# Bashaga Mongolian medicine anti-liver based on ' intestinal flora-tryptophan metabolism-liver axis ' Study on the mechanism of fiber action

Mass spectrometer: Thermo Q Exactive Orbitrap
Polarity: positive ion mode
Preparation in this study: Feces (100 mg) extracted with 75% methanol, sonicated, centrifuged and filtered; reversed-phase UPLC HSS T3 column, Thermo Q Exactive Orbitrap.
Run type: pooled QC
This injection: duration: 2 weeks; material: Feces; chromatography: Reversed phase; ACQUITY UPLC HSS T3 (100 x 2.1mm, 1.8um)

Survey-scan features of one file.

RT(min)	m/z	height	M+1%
8.04	455.3522	1.1e6	31
8.04	490.2909	8.6e5	-
8.04	455.3158	6.7e5	25
8.04	630.4425	6.1e5	-
8.04	312.2534	6.0e5	-
8.04	437.3416	5.7e5	26
8.04	399.3259	5.6e5	-
8.04	377.2696	4.5e5	-
8.04	463.2824	4.3e5	-
8.04	471.3460	2.9e5	-
8.04	373.2740	2.9e5	-
8.04	327.2896	2.7e5	-
8.04	502.3591	2.2e5	-
8.04	515.3717	2.1e5	-
8.04	141.0912	2.0e5	-
8.04	473.3629	1.8e5	-
8.04	495.3087	1.7e5	-
8.04	412.2328	1.5e5	-
8.04	132.0810	1.3e5	-
8.07	359.2946	2.2e6	-
8.07	353.1775	1.7e6	16
8.07	396.2046	1.6e6	-
8.07	394.2041	1.2e6	18
8.07	207.1746	9.2e5	-
8.07	175.1484	8.8e5	14
8.07	179.1433	8.5e5	-
8.07	161.1327	7.8e5	-
8.07	149.1327	7.5e5	-
8.07	398.1997	6.8e5	-
8.07	147.1170	6.8e5	-
8.07	225.1851	6.7e5	-
8.07	185.1539	6.7e5	-
8.07	211.1695	6.5e5	-
8.07	197.1539	6.0e5	-
8.07	199.1695	5.8e5	-
8.07	165.1277	5.7e5	-
8.07	135.1170	5.6e5	-
8.07	163.1483	5.4e5	-
8.07	181.1589	5.2e5	-
8.07	315.2532	5.1e5	-
8.07	151.1119	4.9e5	-
8.07	183.1382	4.6e5	-
8.07	111.1173	4.1e5	-
8.07	210.1329	3.7e5	-
8.07	167.1432	3.6e5	-
8.07	153.1276	3.5e5	-
8.07	309.2424	3.5e5	-
8.07	171.1382	3.4e5	-
8.07	125.1328	3.4e5	-
8.07	378.2317	3.4e5	-
8.07	466.3314	3.2e5	-
8.07	394.1812	3.0e5	-
8.07	221.2264	2.9e5	-
8.07	123.1172	2.7e5	-
8.07	506.3243	2.7e5	-
8.07	109.1018	2.6e5	-
8.07	169.1225	2.5e5	-
8.07	413.3053	2.4e5	-
8.07	137.0963	2.4e5	-
8.07	139.1119	2.3e5	-
8.07	393.1962	2.3e5	-
8.07	155.1069	2.1e5	-
8.07	499.3405	2.1e5	-
8.07	107.0861	1.9e5	-
8.07	143.1069	1.9e5	-
8.07	105.0704	1.8e5	-
8.07	239.2006	1.8e5	-
8.07	195.1384	1.8e5	-
8.07	587.3833	1.4e5	-
8.11	586.4158	6.8e5	-
8.11	453.3366	6.6e5	-
8.11	486.2958	2.5e5	-
8.11	392.1731	1.7e5	-
8.11	531.3662	1.5e5	-
8.14	423.3624	2.2e6	32
8.14	322.2742	1.4e6	-
8.14	375.3259	4.4e5	-
8.14	603.4256	3.4e5	-
8.14	198.0174	2.8e5	-
8.14	418.2696	2.2e5	-
8.14	285.2426	2.2e5	-
8.14	389.7503	1.8e5	-
8.14	125.9645	1.5e5	-
8.18	351.2509	1.6e6	-
8.18	542.3903	9.1e5	-
8.18	481.2929	6.8e5	-
8.18	717.3961	6.8e5	46
8.18	520.2649	2.1e5	-
8.18	739.3778	1.8e5	-
8.18	145.9807	1.6e5	-
8.18	465.3578	1.5e5	-
8.22	409.3317	1.5e6	-
8.22	510.3560	1.4e6	29
8.22	484.3425	1.2e6	-
8.22	313.2737	8.8e5	-
8.22	391.3357	7.0e5	-
8.22	312.6874	7.0e5	-
8.22	391.3209	6.3e5	-
8.22	501.3556	6.1e5	-
8.22	349.2352	5.8e5	-
8.22	209.0962	3.8e5	-
8.22	176.1563	3.6e5	-
8.22	203.1067	2.6e5	-
8.22	461.3627	2.1e5	-
8.22	161.0963	2.0e5	-
8.22	367.2633	1.9e5	-
8.22	163.0756	1.6e5	-
8.22	384.2382	1.3e5	-
8.25	141.9589	2.3e6	-
8.25	109.5221	2.2e6	-
8.25	158.9616	1.4e6	-
8.25	357.2790	1.3e6	27
8.25	138.9956	1.2e6	-
8.25	199.9882	1.1e6	-
8.25	453.3191	1.1e6	-
8.25	498.3640	9.8e5	-
8.25	199.9756	7.8e5	-
8.25	195.9938	7.6e5	-
8.25	110.5192	6.5e5	-
8.25	130.5336	5.9e5	-
8.25	172.9567	5.9e5	-
8.25	548.3712	5.6e5	43
8.25	181.9884	5.0e5	-
8.25	108.0234	4.9e5	-
8.25	225.0912	4.5e5	-
8.25	130.5219	3.7e5	-
8.25	203.9714	3.1e5	-
8.25	111.9688	3.1e5	-
8.25	316.1834	2.7e5	37
8.25	140.9514	2.6e5	-
8.25	224.9882	2.5e5	-
8.25	354.9319	2.3e5	-
8.25	167.9988	2.2e5	-
8.25	181.9780	2.1e5	-
8.25	303.2319	1.7e5	-
8.25	179.9857	1.7e5	-
8.25	431.3525	1.5e5	-
8.25	215.1796	1.4e5	-
8.25	267.9784	1.4e5	-
8.29	306.2794	8.6e5	24
8.29	478.2933	8.5e5	-
8.29	439.3215	6.7e5	30
8.29	403.2845	3.1e5	-
8.29	253.2165	1.7e5	-
8.29	243.0025	1.6e5	-
8.33	497.3243	1.2e6	39
8.33	146.0603	1.2e6	-
8.33	421.3467	1.0e6	33
8.33	192.0657	8.7e5	-
8.33	508.3769	5.9e5	43
8.33	548.3377	5.7e5	34
8.33	566.3483	4.1e5	-
8.33	209.1902	4.0e5	-
8.33	588.3293	4.0e5	-
8.33	407.3310	3.5e5	-
8.33	389.2487	3.3e5	-
8.33	174.0552	1.7e5	-
8.36	454.3379	1.0e6	-
8.36	363.2897	6.2e5	-
8.36	200.2278	5.7e5	-
8.36	355.2998	3.6e5	-
8.36	463.3422	2.9e5	-
8.36	485.3090	1.9e5	-
8.40	383.2948	2.1e6	-
8.40	423.3260	1.7e6	29
8.40	177.1640	1.1e6	-
8.40	774.4844	9.0e5	43
8.40	374.2253	8.7e5	-
8.40	369.2792	8.0e5	-
8.40	387.2896	7.4e5	-
8.40	399.2719	6.3e5	-
8.40	247.1696	4.4e5	-
8.40	359.2791	4.0e5	-
8.40	471.3472	3.2e5	-
8.40	579.2933	2.6e5	-
8.40	395.3313	2.3e5	-
8.40	377.3203	2.2e5	-
8.40	760.5060	2.1e5	-
8.40	844.4894	1.9e5	-
8.40	393.3517	1.6e5	-
8.40	407.3159	1.4e5	-
8.43	410.3115	1.3e6	-
8.43	319.2247	1.1e6	-
8.43	355.2845	6.9e5	-
8.43	261.2216	5.9e5	-
8.43	395.2769	5.3e5	-
8.43	148.1334	3.6e5	-
8.43	243.2110	3.4e5	-
8.43	415.2667	2.5e5	-
8.43	130.1640	2.3e5	-
8.47	214.2167	1.9e6	15
8.47	351.2896	1.2e6	-
8.51	409.3314	2.0e6	22
8.51	515.3195	1.9e6	25
8.51	110.5223	1.8e6	-
8.51	313.2737	1.4e6	22
8.51	452.3137	1.2e6	-
8.51	366.2852	1.0e6	-
8.51	331.2843	8.1e5	-
8.51	141.9588	7.3e5	-
8.51	457.3684	6.4e5	32
8.51	482.3245	6.3e5	-
8.51	158.9615	6.0e5	-
8.51	361.2739	5.9e5	-
8.51	199.9881	5.3e5	-
8.51	510.3643	5.1e5	-
8.51	371.2405	4.6e5	-
8.51	475.3268	4.3e5	-
8.51	151.0755	2.5e5	-
8.51	375.2520	2.5e5	-
8.51	377.2636	2.4e5	-
8.51	166.9833	1.8e5	-
8.51	286.9064	1.7e5	-
8.51	113.5187	1.4e5	-
8.51	330.3004	1.4e5	-
8.51	382.2437	1.3e5	-
8.54	427.3575	1.8e6	32
8.54	296.2586	1.7e6	-
8.54	363.2895	1.2e6	-
8.54	357.2790	1.1e6	-
8.54	401.2689	7.4e5	-
8.54	267.1956	7.2e5	-
8.54	400.2614	6.8e5	-
8.54	437.2299	4.2e5	-
8.54	191.1068	4.2e5	-
8.54	351.2530	4.2e5	-
8.54	433.3314	3.6e5	-
8.54	295.6453	3.1e5	-
8.54	422.2429	2.9e5	-
8.54	499.3400	2.9e5	-
8.54	388.2226	1.6e5	-
8.54	271.1154	1.6e5	-
8.54	418.7713	1.3e5	-
8.58	305.2476	2.9e5	-
8.58	123.0794	2.4e5	-
8.62	121.0288	1.1e6	-
8.62	775.4379	7.5e5	53
8.62	689.4011	7.0e5	45
8.62	345.2042	6.9e5	41
8.62	797.4187	3.0e5	-
8.62	285.2789	1.6e5	-
8.62	395.2407	1.5e5	-
8.65	344.2797	2.0e6	-
8.65	338.2691	1.7e6	-
8.65	353.1622	1.2e6	-
8.65	432.3149	7.2e5	-
8.65	732.5095	6.6e5	-
8.65	394.1889	6.3e5	-
8.65	212.1435	5.5e5	-
8.65	411.3629	5.1e5	26
8.65	355.1578	4.4e5	-
8.65	286.2741	4.2e5	-
8.65	322.2591	3.9e5	-
8.65	392.1884	3.9e5	-
8.65	413.3418	3.3e5	-
8.65	251.2006	3.1e5	-
8.65	327.2144	3.0e5	-
8.65	351.1615	2.7e5	-
8.65	267.2683	2.6e5	-
8.65	255.2320	2.4e5	-
8.65	381.3519	2.2e5	-
8.65	130.1541	2.2e5	-
8.65	447.2906	2.2e5	-
8.65	453.3354	2.1e5	-
8.65	256.2999	1.8e5	-
8.65	160.9838	1.8e5	-
8.65	326.1966	1.7e5	-
8.65	324.2017	1.6e5	-
8.65	429.3725	1.6e5	-
8.65	248.1494	1.5e5	-
8.65	863.5259	1.5e5	-
8.65	528.3170	1.4e5	-
8.65	201.2338	1.3e5	-
8.69	409.3466	1.7e6	-
8.69	515.2781	1.2e6	-
8.69	135.1171	1.1e6	-
8.69	323.2734	1.1e6	-
8.69	649.4650	1.0e6	-
8.69	163.1483	9.8e5	-
8.69	647.4498	9.6e5	43
8.69	487.3760	8.3e5	-
8.69	249.1851	7.9e5	-
8.69	398.2414	7.1e5	-
8.69	195.1747	7.0e5	-
8.69	181.1589	6.6e5	-
8.69	121.1015	6.4e5	-
8.69	263.2006	6.2e5	-
8.69	645.4333	6.2e5	-
8.69	191.1796	6.2e5	-
8.69	185.1540	6.2e5	-
8.69	531.3662	5.9e5	-
8.69	205.1953	5.8e5	-
8.69	153.1276	5.2e5	-
8.69	205.1589	5.1e5	-
8.69	195.1383	4.2e5	-
8.69	223.2058	3.4e5	-
8.69	223.1694	3.2e5	-
8.69	513.3554	2.9e5	-
8.69	529.3509	2.8e5	-
8.69	231.2110	2.5e5	-
8.69	245.1901	2.4e5	-
8.69	491.3734	2.4e5	-
8.69	185.0077	2.2e5	-
8.69	326.2691	2.1e5	-
8.69	401.3418	2.1e5	-
8.69	501.3197	2.0e5	-
8.69	549.3776	2.0e5	-
8.69	554.2807	1.9e5	-
8.69	336.2381	1.5e5	-
8.69	605.4406	1.5e5	-
8.69	507.3684	1.5e5	-
8.69	311.1855	1.3e5	-
8.69	163.1118	1.3e5	-
8.72	397.3104	5.7e5	-
8.72	245.2261	2.5e5	-
8.72	228.2325	2.2e5	-
8.72	473.3629	2.1e5	-
8.72	447.3469	1.5e5	-
8.76	285.2425	2.2e6	17
8.76	441.3370	1.8e6	-
8.76	483.3451	1.1e6	-
8.76	493.3139	8.2e5	-
8.76	329.2685	5.7e5	-
8.76	453.2982	3.4e5	-
8.76	413.3051	3.2e5	-
8.76	404.2487	1.7e5	-
8.76	228.0077	1.4e5	-
8.76	307.2633	1.4e5	-
8.79	377.2692	6.7e5	-
8.79	454.3744	2.1e5	-
8.79	100.0145	1.7e5	-
8.83	443.3160	1.1e6	44
8.83	243.2109	6.5e5	-
8.83	133.0332	2.0e5	-
8.87	213.1851	2.3e6	-
8.87	199.1695	2.1e6	-
8.87	181.1589	2.1e6	-
8.87	227.2006	2.1e6	-
8.87	167.1433	2.0e6	-
8.87	345.2378	2.0e6	-
8.87	185.1539	1.9e6	-
8.87	396.2046	1.8e6	-
8.87	600.4321	1.8e6	-
8.87	171.1381	1.7e6	-
8.87	441.2615	1.6e6	28
8.87	139.1119	1.5e6	-
8.87	403.2462	1.2e6	41
8.87	223.2058	1.1e6	-
8.87	241.2163	1.1e6	-
8.87	455.3137	1.1e6	39
8.87	357.3001	1.0e6	-
8.87	399.3261	9.9e5	24
8.87	504.3062	9.0e5	-
8.87	437.2216	8.8e5	-
8.87	339.2894	7.7e5	-
8.87	205.1953	7.5e5	-
8.87	437.2452	7.3e5	-
8.87	378.2093	6.6e5	-
8.87	595.4211	6.4e5	-
8.87	467.2407	6.4e5	-
8.87	411.3262	6.1e5	-
8.87	291.2320	5.9e5	-
8.87	832.5259	5.3e5	-
8.87	307.2271	4.7e5	-
8.87	115.0757	3.8e5	-
8.87	107.0861	3.8e5	-
8.87	186.2219	3.3e5	-
8.87	806.4877	3.2e5	-
8.87	833.4807	3.2e5	-
8.87	501.3404	3.0e5	-
8.87	325.2375	3.0e5	-
8.87	137.1326	2.8e5	-
8.87	465.1654	2.7e5	-
8.87	385.3454	2.1e5	-
8.87	603.4241	1.8e5	-
8.87	380.3391	1.7e5	-
8.90	149.1327	2.1e6	-
8.90	443.3522	2.1e6	-
8.90	195.1746	2.0e6	-
8.90	163.1483	1.9e6	-
8.90	191.1795	1.8e6	-
8.90	209.1901	1.7e6	-
8.90	153.1276	1.6e6	-
8.90	189.1640	1.5e6	-
8.90	135.1170	1.4e6	-
8.90	203.1433	1.4e6	-
8.90	118.0655	1.3e6	-
8.90	157.1225	1.2e6	-
8.90	427.3213	1.1e6	-
8.90	143.1068	1.0e6	-
8.90	372.2897	9.8e5	-
8.90	121.1015	9.2e5	-
8.90	125.0964	7.6e5	-
8.90	231.1745	7.5e5	-
8.90	133.1014	7.1e5	-
8.90	405.2994	7.0e5	-
8.90	395.2229	6.4e5	-
8.90	129.0913	6.2e5	-
8.90	405.3518	6.2e5	37
8.90	398.1994	6.1e5	-
